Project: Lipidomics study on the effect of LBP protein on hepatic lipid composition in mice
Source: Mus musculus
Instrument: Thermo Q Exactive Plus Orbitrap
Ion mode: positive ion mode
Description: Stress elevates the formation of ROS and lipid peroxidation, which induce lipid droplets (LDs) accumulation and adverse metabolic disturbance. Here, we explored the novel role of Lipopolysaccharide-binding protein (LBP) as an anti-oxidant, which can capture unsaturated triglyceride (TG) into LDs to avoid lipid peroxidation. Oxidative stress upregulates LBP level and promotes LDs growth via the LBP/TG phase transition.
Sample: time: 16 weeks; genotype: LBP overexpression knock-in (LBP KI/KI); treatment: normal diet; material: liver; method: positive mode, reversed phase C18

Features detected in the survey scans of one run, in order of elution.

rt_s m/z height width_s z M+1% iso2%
53 550.2363 2.5e6 5 1 23 -
53 1193.3852 2.3e6 7 1 46 16
55 388.1826 3.2e6 5 - - -
55 1031.3322 3.2e6 7 1 39 14
55 1026.3766 1.9e6 6 1 43 -
56 522.2051 2.7e7 9 1 22 5
56 684.2589 1.5e7 8 1 27 8
56 258.1111 1.4e7 6 1 8 -
56 487.1677 4.8e6 9 1 22 6
56 268.1050 4.6e6 6 - - -
56 269.0890 4.4e6 6 1 11 -
56 342.1407 4.3e6 9 1 14 -
56 230.0967 3.2e6 6 - - -
56 630.1941 2.1e6 7 1 23 -
56 504.1942 1.9e6 8 1 24 -
57 527.1604 2.2e7 9 1 19 5
57 360.1513 1.7e7 8 1 14 3
57 325.1140 9.1e6 9 1 14 3
57 633.1893 6.8e6 6 1 22 7
57 689.2142 6.1e6 11 - - -
57 707.2245 5.9e6 7 1 24 8
57 667.2318 4.3e6 8 1 26 8
57 250.0945 4.0e6 4 - - -
57 505.1785 2.4e6 8 1 25 -
57 869.2781 2.2e6 8 1 31 10
57 468.1400 1.8e6 7 1 20 -
58 307.0449 8.0e7 5 1 10 7
58 365.1067 4.8e7 7 1 13 3
58 291.0710 2.6e7 6 1 11 1
58 543.1345 1.9e7 8 1 21 8
58 533.3278 7.0e6 8 1 34 -
58 244.0802 5.7e6 6 1 10 -
58 705.1884 4.5e6 8 1 29 11
58 252.0787 2.7e6 5 - - -
58 501.1459 2.6e6 6 - - -
58 516.3012 2.4e6 8 1 28 -
58 480.2798 2.3e6 9 1 29 -
58 498.2905 1.9e6 8 1 42 -
59 381.0807 6.4e7 8 1 14 7
59 280.0931 1.2e7 6 1 10 -
59 268.0527 6.6e6 6 - - -
59 203.0534 4.5e6 6 1 8 -
60 260.0542 3.6e6 7 1 7 -
60 259.1527 2.5e6 8 - - -
60 245.1371 1.8e6 7 - - -
61 296.0671 2.1e7 9 1 9 7
61 897.7339 4.3e6 5 1 57 21
61 895.7180 3.2e6 5 1 58 -
61 321.0595 3.0e6 8 1 10 -
67 425.1378 7.1e6 11 1 23 6
67 387.1817 5.1e6 11 1 24 4
67 404.2084 1.9e6 11 1 23 5
67 266.1528 1.9e6 9 1 16 5
69 477.3820 7.6e6 9 1 31 5
69 393.2875 3.1e6 9 1 22 4
69 376.2609 2.4e6 9 1 23 -
71 432.2399 3.9e6 12 1 28 6
71 463.3661 2.9e6 9 1 31 4
72 453.1693 6.4e6 12 1 25 7
72 415.2131 5.5e6 11 1 26 5
72 460.2713 3.1e6 11 1 30 4
75 318.3015 7.3e6 11 1 20 3
76 274.2751 4.5e7 11 1 17 2
93 606.2987 2.8e6 12 1 32 10
94 568.3422 1.2e7 12 1 33 6
97 526.2952 2.9e6 11 1 30 5
97 582.2981 2.2e6 11 1 31 11
98 544.3423 1.2e7 12 1 30 6
98 494.3264 4.5e6 11 1 28 5
98 566.3242 1.9e6 12 1 31 -
101 558.2981 2.5e6 12 1 28 9
102 520.3423 2.1e7 14 1 29 5
102 502.2951 3.7e6 12 1 29 5
102 542.3244 3.1e6 14 1 30 -
110 546.3582 2.1e6 14 1 29 6
125 496.3418 1.1e8 11 1 27 5
125 518.3240 1.6e7 11 1 26 3
125 534.2979 4.3e6 11 1 28 7
128 522.3577 1.2e7 16 1 27 5
128 544.3400 1.9e6 16 1 31 -
131 454.2948 6.2e6 12 1 25 5
138 583.3270 4.6e6 11 1 31 7
138 601.3378 4.3e6 11 1 31 7
138 480.3109 2.8e6 11 1 26 5
154 280.2648 3.3e6 18 1 18 2
175 524.3737 2.4e7 12 1 29 5
175 546.3556 2.1e6 11 1 29 6
179 256.2647 1.8e6 12 1 16 -
186 482.3266 6.5e6 12 1 26 4
190 282.2804 1.7e7 18 1 20 2
311 758.5731 5.0e6 6 1 47 -
311 760.5878 3.8e6 6 - - -
311 782.5730 2.7e6 7 - - -
311 786.6041 2.2e6 6 - - -
319 758.5744 4.2e7 4 1 45 -
319 760.5874 3.4e7 4 1 43 12
319 782.5740 2.7e7 4 1 49 -
319 806.5737 1.9e7 5 1 50 -
319 786.6039 1.9e7 5 1 46 27
319 784.5869 1.4e7 5 - - -
319 810.6043 1.3e7 5 1 51 -
319 496.3425 1.2e7 4 1 27 -
319 876.8050 6.7e6 5 1 54 21
319 524.3740 5.8e6 4 - - -
319 874.7898 4.9e6 5 1 59 -
319 732.5582 2.9e6 6 - - -
319 274.2753 2.7e6 5 1 15 -
319 897.7345 2.1e6 5 1 56 21
319 282.2804 1.9e6 5 1 19 -
319 520.3426 1.9e6 6 - - -
319 902.8211 1.8e6 5 1 77 -
319 848.7747 1.8e6 5 1 61 -
319 881.7604 1.7e6 13 1 58 22
344 876.8052 2.0e6 6 1 59 28
367 338.3429 1.3e7 8 1 25 3
389 876.8045 7.4e6 7 1 57 23
389 874.7896 5.4e6 7 1 60 -
389 902.8205 2.2e6 7 1 59 -
389 848.7740 1.8e6 7 1 62 -
407 876.8051 2.8e6 7 1 57 23
416 876.8050 2.4e6 5 1 56 23
433 391.2859 1.8e6 6 1 27 -
434 876.8050 2.7e6 6 1 60 23
444 804.5578 2.1e6 8 1 47 47
453 780.5575 2.2e6 7 1 50 13
455 900.5638 1.9e6 5 1 52 15
457 804.5577 7.3e6 8 1 51 19
457 854.5734 2.7e6 7 1 53 18
463 512.5063 3.9e6 7 1 33 7
464 808.5163 4.0e6 10 1 52 14
473 876.5634 1.6e7 7 1 51 15
473 830.5730 1.3e7 7 1 54 16
473 599.5063 1.1e7 7 1 42 9
473 881.5185 7.6e6 7 1 49 16
473 859.5370 6.1e6 7 1 42 15
473 903.5011 2.1e6 7 1 58 19
477 780.5572 1.2e7 7 1 50 13
477 762.5103 3.2e6 6 1 48 12
480 902.5791 4.5e6 7 1 53 -
480 625.5223 2.8e6 7 1 41 9
480 804.5572 2.5e6 8 1 52 -
480 907.5345 2.3e6 7 1 50 14
481 730.5417 5.1e6 8 1 44 11
483 857.5189 2.8e6 7 1 50 -
483 835.5368 2.1e6 7 1 49 15
484 852.5633 5.2e6 7 1 47 14
484 575.5059 4.3e6 7 1 43 9
484 784.5166 2.9e6 10 1 43 14
487 792.5573 2.4e6 7 1 51 15
489 756.5571 2.8e7 8 1 48 12
489 778.5393 3.2e6 8 1 48 -
492 806.5727 2.9e7 6 1 51 15
492 828.5548 3.5e6 6 1 53 -
494 780.5572 3.9e7 7 1 48 13
494 802.5394 4.9e6 7 1 49 -
496 738.5107 2.6e6 5 1 48 11
502 878.5794 2.3e6 7 1 48 15
503 782.5728 3.4e7 7 1 49 13
503 804.5549 3.9e6 7 1 47 -
506 768.5575 2.2e6 6 1 51 13
513 738.5107 2.6e6 6 1 48 13
516 756.5572 2.2e7 7 1 46 12
516 778.5390 2.6e6 7 1 48 -
518 744.5571 7.1e6 7 1 48 12
520 764.5250 2.2e6 5 1 56 -
521 1612.1360 1.4e7 4 1 110 55
521 829.0558 6.3e6 7 1 19 -
521 896.5422 5.2e6 8 1 51 22
521 201.6460 4.7e6 7 2 12 -
521 201.8967 2.3e6 7 - - -
521 817.5615 2.0e6 7 2 105 -
523 806.5723 8.2e8 7 1 51 15
523 828.5539 6.1e7 8 1 52 14
523 201.6399 9.5e6 7 2 14 -
523 844.5274 5.8e6 8 1 52 30
523 201.8906 4.8e6 7 - - -
523 1634.1183 4.2e6 7 1 130 70
523 1231.3363 2.8e6 5 2 142 -
523 740.5262 1.8e6 9 - - -
524 928.5934 4.7e6 7 1 51 19
524 651.5387 2.1e6 7 1 47 -
525 770.5728 3.0e6 13 1 49 -
526 876.8034 3.3e6 8 1 54 -
526 874.7896 2.1e6 8 1 57 -
528 854.5704 8.7e6 7 1 52 17
529 832.5883 7.6e7 7 1 53 16
529 369.3530 4.4e6 8 - - -
530 703.5781 7.3e7 5 1 45 11
530 725.5600 8.6e6 7 1 48 11
530 706.5414 5.3e6 5 1 42 11
533 836.5470 3.0e7 8 1 53 14
534 858.5293 3.9e6 8 1 57 19
537 536.1676 4.8e6 7 1 47 32
539 754.5387 8.6e6 5 1 44 -
540 732.5568 1.3e8 5 1 44 11
540 786.5070 7.7e6 7 1 48 13
540 820.5288 2.1e6 11 1 55 32
541 782.5722 1.3e9 7 1 50 13
541 764.5256 2.1e8 5 1 45 14
541 904.5939 9.0e7 7 1 55 17
541 627.5374 6.0e7 7 1 45 11
541 887.5676 3.1e7 7 1 53 14
541 1564.1355 1.9e7 5 1 92 51
541 1546.0898 1.2e7 5 1 102 47
541 1651.0839 6.8e6 5 1 103 57
541 1528.0433 4.3e6 5 1 114 44
541 932.6245 2.9e6 8 1 51 -
541 1669.1311 2.8e6 7 1 97 -
541 826.6099 2.1e6 7 1 56 -
543 909.5498 7.9e6 9 1 51 17
543 301.5425 2.8e6 9 - - -
544 804.5541 1.9e7 11 1 50 -
544 301.5474 2.4e6 12 - - -
545 808.5878 1.0e8 9 1 52 15
546 790.5410 2.4e7 6 1 51 15
546 466.5366 6.3e6 6 1 33 -
546 812.5221 4.2e6 5 - - -
546 820.5879 2.6e6 8 - - -
548 830.5700 1.1e7 6 1 52 -
551 540.5370 4.2e6 5 1 34 -
551 834.6031 2.3e6 13 - - -
552 880.5947 5.8e6 6 1 46 -
552 603.5372 4.5e6 6 1 42 -
552 863.5684 2.2e6 9 - - -
552 849.5462 2.0e6 11 - - -
552 834.5298 1.9e6 12 - - -
552 577.5215 1.8e6 6 1 40 -
553 758.5724 1.5e9 6 1 47 12
553 780.5541 6.8e7 9 1 46 -
553 1516.1358 3.5e7 6 1 90 46
553 812.5470 1.5e7 9 1 48 17
553 1538.1182 7.6e6 6 1 103 64
553 796.5282 5.5e6 11 1 48 18
553 1159.3360 4.1e6 6 2 149 -
553 1528.1248 2.5e6 5 - - -
553 777.5463 1.9e6 6 2 72 -
554 781.0565 5.2e6 8 1 23 -
554 769.5637 3.7e6 6 2 92 -
554 301.5410 2.1e6 9 - - -
556 848.5424 4.2e6 11 - - -
557 820.5882 6.8e6 7 1 57 -
558 705.5939 2.0e6 7 1 41 -
560 784.5881 1.0e8 8 1 50 13
560 806.5705 1.8e7 7 1 50 -
560 822.5439 2.3e6 7 1 42 -
561 740.5259 6.3e7 7 1 47 12
561 762.5076 1.0e7 7 1 47 -
566 766.5411 2.8e7 7 1 49 13
568 788.5208 5.2e6 7 1 48 14
568 720.5569 2.1e6 7 1 43 -
568 796.5881 2.0e6 7 1 50 -
569 808.5874 2.5e7 10 1 49 -
569 830.5701 4.6e6 10 1 53 -
569 911.5650 3.3e6 7 1 56 18
570 906.6098 7.2e6 7 1 55 18
570 629.5532 5.3e6 7 1 46 11
570 889.5829 2.6e6 7 1 54 -
572 784.5882 1.4e8 7 1 49 13
572 806.5702 2.4e7 7 1 48 -
572 822.5441 2.9e6 7 1 51 18
572 874.5576 1.9e6 7 1 61 14
574 716.5258 2.6e7 7 1 42 10
574 746.5729 8.1e6 8 1 46 12
574 738.5080 5.0e6 7 1 49 -
574 748.5310 3.6e6 7 1 40 12
577 810.6042 1.0e7 8 1 52 13
577 796.5888 6.8e6 7 1 48 14
577 832.5866 1.9e6 8 1 58 -
580 742.5422 1.3e7 7 1 45 12
580 764.5244 2.7e6 7 1 44 -
585 768.5942 2.7e6 7 1 50 14
587 766.5424 3.9e6 10 1 49 -
588 794.6099 2.3e6 7 1 49 12
590 772.5887 1.1e7 7 1 50 13
592 834.6044 1.2e8 7 1 54 16
592 856.5861 2.1e7 7 1 55 14
592 810.6044 6.9e6 7 1 48 13
592 742.5420 2.8e6 7 1 48 13
592 924.5743 2.7e6 7 1 61 16
592 872.5603 2.7e6 7 1 53 23
594 860.6203 2.3e6 6 1 57 18
595 724.5314 4.8e6 7 1 48 11
598 754.5420 2.1e6 7 1 45 -
599 687.4996 2.9e6 6 1 44 13
603 734.5731 7.1e7 7 1 45 11
603 756.5552 1.0e7 7 1 44 -
603 824.5430 1.9e6 7 1 46 -
606 731.6101 5.1e6 7 1 43 12
607 610.1873 1.1e7 7 1 56 43
607 798.6040 2.4e6 7 1 45 -
609 782.5700 6.9e7 7 1 46 11
609 783.0718 7.0e6 7 1 14 -
609 850.5580 6.6e6 8 1 48 12
609 798.5443 6.6e6 7 1 41 20
609 1162.8630 4.5e6 5 2 82 -
610 760.5883 8.6e8 7 1 48 12
610 1520.1679 1.2e7 5 1 94 45
610 1542.1501 5.9e6 7 1 96 49
610 771.5781 3.4e6 7 2 87 -
610 301.5448 2.6e6 5 - - -
611 1570.1846 3.8e6 5 1 106 -
611 1552.1363 2.3e6 5 1 86 -
611 1592.1623 1.7e6 5 1 93 44
613 810.6041 3.1e8 7 1 52 14
613 792.5572 4.1e7 5 1 51 13
613 814.5383 5.0e6 7 1 53 -
613 202.6476 3.4e6 7 - - -
613 807.5781 2.6e6 6 2 114 -
613 202.6537 2.1e6 7 2 19 -
613 1620.2009 1.9e6 4 - - -
614 832.5861 3.0e7 7 1 53 16
614 836.6198 1.3e7 5 1 45 14
614 848.5600 3.8e6 5 1 47 -
614 900.5740 2.5e6 7 1 43 -
614 833.0872 2.1e6 4 - - -
618 494.5683 1.2e7 7 1 37 7
621 560.5038 4.3e6 5 1 35 7
621 538.5219 3.1e6 7 1 39 -
621 520.5114 1.9e6 7 1 35 -
625 876.5738 6.5e6 7 1 53 15
625 824.5597 5.6e6 7 1 43 21
625 1572.2004 2.8e6 5 1 93 -
626 786.6040 4.3e8 7 1 48 14
626 808.5856 5.6e7 7 1 49 -
626 663.4569 2.7e7 7 1 48 11
626 764.5777 1.6e7 7 1 56 16
626 708.5155 1.5e7 7 1 50 12
626 680.4836 1.1e7 7 1 49 12
626 812.6192 9.9e6 7 1 49 15
626 809.0874 5.2e6 7 1 25 -
626 685.4389 5.1e6 7 1 47 10
626 1594.1817 2.5e6 7 1 125 -
626 1201.8870 2.4e6 5 2 77 -
627 750.5622 1.2e7 7 1 52 12
627 707.4943 1.9e6 7 - - -
631 718.5417 7.0e6 8 1 45 12
634 768.5571 1.3e8 7 1 48 13
634 790.5384 2.3e7 7 1 46 12
634 1536.1057 5.0e6 6 1 97 50
634 812.5205 3.4e6 8 1 47 15
634 794.5727 3.1e6 7 1 49 24
634 1558.0874 2.5e6 6 1 105 60
634 806.5111 2.3e6 7 1 47 18
640 639.4991 6.3e6 7 1 43 9
640 634.5438 3.7e6 7 1 41 10
641 836.6190 5.0e6 8 1 54 19
644 812.6201 4.0e7 7 1 51 14
644 834.6021 6.7e6 7 1 50 -
645 1456.8945 5.9e6 5 1 76 38
645 774.6043 5.7e6 7 1 42 13
645 1478.8763 5.3e6 5 1 74 35
645 776.5626 2.1e6 7 1 54 -
646 744.5575 1.9e7 7 1 47 12
646 766.5395 4.1e6 7 1 44 -
648 720.5940 2.5e6 7 1 48 12
648 824.6202 2.2e6 7 1 55 14
652 746.6097 2.4e6 8 1 45 11
653 663.4999 3.3e6 7 1 48 19
655 658.5446 2.1e6 7 1 47 19
656 689.5157 2.2e6 7 1 50 13
660 800.6212 3.7e6 7 1 47 14
662 838.6370 1.8e6 7 1 52 14
663 770.5742 3.2e6 6 1 48 12
663 862.6372 1.9e6 7 1 56 19
667 684.2073 1.1e7 6 1 66 50
667 752.5635 2.6e6 7 1 48 12
674 762.6052 7.2e6 7 1 47 12
677 639.4996 4.4e6 6 1 43 10
677 634.5444 2.6e6 7 1 44 9
677 785.6577 1.9e6 7 1 48 13
679 665.5152 2.2e6 7 1 49 13
680 788.6200 7.0e7 7 1 49 14
680 810.6018 1.1e7 7 1 53 14
680 759.6413 4.4e6 7 1 47 12
680 878.5898 1.8e6 7 1 52 14
683 838.6354 3.5e6 7 1 55 16
686 811.6721 2.6e6 7 1 51 16
690 522.6001 9.7e6 7 1 39 8
693 615.4992 1.6e7 6 1 42 9
693 610.5442 1.0e7 6 1 41 9
693 631.4735 3.3e6 7 1 42 13
695 814.6359 6.8e6 8 1 53 14
697 641.5146 1.4e7 7 1 43 10
697 636.5597 1.0e7 7 1 44 -
697 657.4888 3.3e6 7 1 42 14
701 746.5731 4.0e6 8 1 45 12
725 480.5166 3.9e6 7 1 35 6
730 758.2261 9.5e6 7 1 72 59
744 813.6883 2.1e7 7 1 53 15
744 835.6703 5.8e6 7 1 52 15
747 667.5307 4.2e6 7 1 47 12
747 662.5755 2.9e6 6 1 51 11
748 617.5146 1.0e7 7 1 40 9
748 612.5594 5.7e6 7 1 41 10
748 633.4890 2.0e6 7 1 41 13
750 787.6723 3.3e7 7 1 52 14
750 809.6543 1.0e7 7 1 49 14
752 643.5303 1.3e7 5 1 43 10
752 638.5752 7.8e6 7 1 46 12
752 659.5046 2.8e6 7 1 43 12
